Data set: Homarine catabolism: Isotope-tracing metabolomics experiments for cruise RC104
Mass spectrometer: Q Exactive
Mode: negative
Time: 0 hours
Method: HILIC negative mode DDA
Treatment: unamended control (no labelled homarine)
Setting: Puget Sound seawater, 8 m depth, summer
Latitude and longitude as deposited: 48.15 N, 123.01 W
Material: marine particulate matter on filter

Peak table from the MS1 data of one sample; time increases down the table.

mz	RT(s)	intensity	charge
96.934	439	2.4e4	-
244.118	439	1.1e4	-
61.017	441	3.8e4	-
136.862	441	1.3e4	-
131.035	442	4.1e4	-
95.024	442	3.5e4	-
133.051	442	3.4e4	-
152.046	442	1.3e4	-
283.130	443	8.0e4	-
215.082	443	2.4e4	-
61.001	443	1.9e4	-
61.008	443	1.1e4	-
141.000	444	7.2e4	-
91.021	444	6.1e4	-
96.984	444	2.2e4	-
157.015	446	7.9e4	-
88.039	446	5.9e4	-
246.929	446	4.1e4	-
155.082	446	3.3e4	-
212.236	447	3.3e4	-
211.911	447	2.6e4	-
294.903	447	1.2e4	-
130.086	450	8.0e4	-
141.000	450	6.7e4	-
188.938	450	3.9e4	-
119.034	450	1.4e4	-
99.925	451	1.5e4	-
212.123	451	1.3e4	-
157.011	451	1.3e4	-
105.935	452	4.2e4	-
312.901	453	1.7e4	-
212.131	455	4.0e4	-
61.014	455	1.9e4	-
268.071	455	1.5e4	-
98.035	455	1.3e4	-
107.049	456	1.3e4	-
262.903	456	1.3e4	-
159.076	458	1.7e4	-
116.898	458	1.2e4	-
158.007	459	5.8e4	-
